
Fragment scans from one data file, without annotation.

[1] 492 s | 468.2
99.9 16
115.9 12
116.9 27
383.2 100
468.2 47

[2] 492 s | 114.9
113.9 100
114.9 66

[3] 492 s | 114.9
97.9 17
99.9 7
114.9 100

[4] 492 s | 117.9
100.9 18
101.9 4
117.9 20
117.9 100

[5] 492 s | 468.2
99.9 18
115.9 12
116.9 30
371.2 2
383.2 100
468.2 48

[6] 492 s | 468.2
99.9 16
115.9 12
116.9 27
383.2 100
468.2 48

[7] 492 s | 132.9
113.9 5
114.9 4
115.9 100
116.9 11
116.9 70
117.9 3
117.9 8
118.9 2
132.9 2

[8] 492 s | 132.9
115.9 100
132.9 45
132.9 52
132.9 9

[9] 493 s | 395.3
69.1 60
83.1 19
125.1 18
311.2 14
377.3 17
395.2 32
395.3 100

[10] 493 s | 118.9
101.9 11
118.9 18
118.9 100

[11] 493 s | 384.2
99.9 18
100.9 11
113.0 10
113.9 6
115.9 100
116.9 12
116.9 71
117.9 8
134.9 40
136.9 12
144.9 20
147.0 13
381.2 6
384.2 36

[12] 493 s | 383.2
113.9 5
114.9 3
115.9 87
116.9 10
116.9 62
117.9 3
117.9 7
118.9 2
132.9 2
134.9 33
135.9 4
136.9 11
381.2 5
383.2 100

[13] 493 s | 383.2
99.9 20
115.9 13
116.9 33
253.3 1
339.2 1
353.2 1
371.2 1
383.2 100

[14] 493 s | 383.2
99.9 16
115.9 10
116.9 26
383.0 3
383.2 100

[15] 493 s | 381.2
113.9 6
114.9 4
115.9 100
116.9 12
116.9 71
117.9 3
117.9 8
118.9 2
132.9 2
134.9 38
135.9 4
136.9 12
137.9 1
381.2 6

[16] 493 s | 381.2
97.9 15
99.9 2
113.9 10
114.9 25
115.9 1
116.9 4
369.2 1
381.0 3
381.2 100

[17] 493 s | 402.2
99.9 13
115.9 4
116.9 3
118.9 11
130.0 3
134.9 2
135.9 6
366.2 8
402.2 100

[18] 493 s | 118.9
113.9 5
114.9 4
115.9 100
116.9 11
116.9 71
118.9 2

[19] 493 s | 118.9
101.9 13
118.9 30
118.9 100

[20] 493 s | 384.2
99.9 13
100.9 7
115.9 8
116.9 3
116.9 19
117.9 11
340.2 1
354.2 1
372.2 1
384.2 100

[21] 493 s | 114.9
97.9 19
99.9 8
114.9 100

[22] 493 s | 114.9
97.9 18
99.9 10
114.9 100

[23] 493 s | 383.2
99.9 16
115.9 10
116.9 26
353.2 1
371.2 2
383.0 1
383.2 100

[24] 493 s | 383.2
99.9 16
115.9 10
116.9 26
383.0 5
383.2 100

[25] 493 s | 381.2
97.9 15
99.9 2
113.9 10
114.9 26
115.9 2
116.9 4
369.2 1
381.0 4
381.2 100

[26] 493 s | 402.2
99.9 16
115.9 4
116.9 4
118.9 11
130.0 2
134.9 3
135.9 7
366.2 8
402.2 100

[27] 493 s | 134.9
113.9 5
114.9 4
115.9 100
116.9 11
116.9 70
117.9 3
117.9 8
118.9 2
132.9 2
134.9 41

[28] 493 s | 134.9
99.9 2
134.9 6
134.9 100

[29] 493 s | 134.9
99.9 2
117.9 1
134.9 9
134.9 100

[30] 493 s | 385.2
99.9 6
100.9 5
101.9 6
115.9 4
116.9 7
117.9 4
117.9 8
118.9 9
385.0 6
385.2 100

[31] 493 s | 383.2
99.9 21
115.9 13
116.9 33
253.3 1
339.2 1
353.2 1
371.2 1
383.2 100

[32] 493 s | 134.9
99.9 2
134.9 6
134.9 100

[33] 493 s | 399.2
113.9 5
114.9 3
115.9 92
116.9 10
116.9 64
117.9 7
134.9 37
135.9 4
136.9 12
381.2 5
383.2 100
384.2 31
385.2 4
399.2 5

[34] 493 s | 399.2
99.9 6
115.9 33
116.9 2
399.0 2
399.2 100

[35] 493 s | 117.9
113.9 5
114.9 4
115.9 100
117.9 3
117.9 8

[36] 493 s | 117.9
100.9 18
101.9 4
117.9 20
117.9 100

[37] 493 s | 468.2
99.9 17
115.9 12
116.9 29
371.2 2
383.2 100
468.2 47

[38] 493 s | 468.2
99.9 19
115.9 12
116.9 28
383.2 100
468.2 46

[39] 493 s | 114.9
97.9 17
99.9 8
114.9 100

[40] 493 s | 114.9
97.9 17
99.9 7
114.9 100

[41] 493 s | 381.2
97.9 15
99.9 2
113.9 10
114.9 26
115.9 1
116.9 4
351.2 1
369.2 1
381.0 3
381.2 100

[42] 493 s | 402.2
99.9 15
115.9 4
116.9 4
118.9 11
134.9 2
135.9 6
366.2 8
402.2 100

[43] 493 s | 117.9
100.9 18
101.9 4
117.9 20
117.9 100

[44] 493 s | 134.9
99.9 2
134.9 6
134.9 100

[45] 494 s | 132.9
115.9 100
132.9 33
132.9 54
132.9 9

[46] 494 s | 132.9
115.9 100
132.9 33
132.9 54
132.9 10

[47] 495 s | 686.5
253.2 100
450.3 3
686.5 58

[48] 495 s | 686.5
686.5 100

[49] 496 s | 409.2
407.2 5
409.2 100

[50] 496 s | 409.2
99.9 16
115.9 10
116.9 24
305.0 3
409.0 3
409.2 100
409.4 2

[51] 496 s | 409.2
99.9 15
115.9 10
116.9 23
305.0 3
409.0 4
409.2 100
409.4 2

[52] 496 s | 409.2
99.9 16
115.9 10
116.9 24
305.0 3
409.0 3
409.2 100

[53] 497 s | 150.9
99.9 18
100.9 11
113.0 14
113.9 5
115.9 100
116.9 12
116.9 62
117.9 7
132.9 5
134.9 33
135.9 4
136.9 10
144.9 22
147.0 16

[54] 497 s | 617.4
617.4 100

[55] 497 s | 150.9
115.9 3
118.9 100
150.9 38

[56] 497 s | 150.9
115.9 3
118.9 100
150.9 37

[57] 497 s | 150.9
118.9 100
150.9 39

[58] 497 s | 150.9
118.9 100
150.9 37

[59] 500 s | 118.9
101.9 13
118.9 22
118.9 100

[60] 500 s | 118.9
101.9 13
118.9 35
118.9 100
